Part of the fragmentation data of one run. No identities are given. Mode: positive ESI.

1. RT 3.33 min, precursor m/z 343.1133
over 50%: 343.1161 | 5 to 20%: 61.0496; 147.8608; 325.1166 | up to 5%: 98.9233

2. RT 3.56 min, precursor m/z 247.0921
over 50%: 247.0925 | 5 to 20%: 56.0497; 124.0868; 138.8416; 207.0334; 223.0051; 228.0901; 237.1081

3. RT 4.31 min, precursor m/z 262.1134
over 50%: 262.1133 | 20 to 50%: 64.9777; 233.1560 | 5 to 20%: 137.8320; 184.0934

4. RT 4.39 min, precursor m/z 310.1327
over 50%: 269.1065; 287.1166; 305.1278 | 5 to 20%: 95.0857; 123.0414; 251.0951; 285.2483 | up to 5%: 53.9264; 59.9124; 73.0543; 196.8028

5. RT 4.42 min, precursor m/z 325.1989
over 50%: 325.1984 | 5 to 20%: 81.0701; 109.1015; 161.2098; 191.8563; 213.1657; 303.0904; 307.2427

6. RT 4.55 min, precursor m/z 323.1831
over 50%: 323.1828 | 5 to 20%: 222.1855 | up to 5%: 81.0698; 292.2472; 300.9982

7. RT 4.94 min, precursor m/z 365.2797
over 50%: 126.0526; 262.2142; 307.2720 | 20 to 50%: 240.2326

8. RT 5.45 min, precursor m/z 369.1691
over 50%: 369.1678 | 5 to 20%: 123.0422; 179.1893; 326.0241; 358.1280

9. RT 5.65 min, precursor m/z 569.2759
over 50%: 569.2756 | 5 to 20%: 181.0495; 207.0655; 235.0603 | up to 5%: 50.9359; 67.0405; 312.1341; 523.2310

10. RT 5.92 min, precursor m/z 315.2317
over 50%: 62.1955; 65.1535; 65.5851; 128.6564; 131.4115; 136.5213; 146.5598; 155.6977; 167.0705; 256.1603

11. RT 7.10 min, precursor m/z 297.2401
over 50%: 297.2398 | 5 to 20%: 62.9494; 232.9287; 289.7765

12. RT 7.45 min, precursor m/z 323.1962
over 50%: 323.1959 | 20 to 50%: 265.1046 | 5 to 20%: 93.9360; 123.0417; 235.1316

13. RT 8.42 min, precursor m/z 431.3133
over 50%: 431.3135 | 20 to 50%: 90.9766 | 5 to 20%: 158.9642; 226.9515 | up to 5%: 123.0417

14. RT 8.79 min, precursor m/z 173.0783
over 50%: 173.0791 | 5 to 20%: 56.3081; 57.3533; 64.2130; 77.2223; 98.5593; 149.9405

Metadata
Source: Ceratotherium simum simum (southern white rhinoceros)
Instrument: Q Exactive
Preparation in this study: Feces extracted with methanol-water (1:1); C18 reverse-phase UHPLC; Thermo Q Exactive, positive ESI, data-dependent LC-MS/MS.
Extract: methanol-water (1:1)
Health: healthy
Material: feces
Sex: female
Method: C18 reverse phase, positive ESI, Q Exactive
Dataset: SD Zoo - Rhino fecal samples 2019
MassIVE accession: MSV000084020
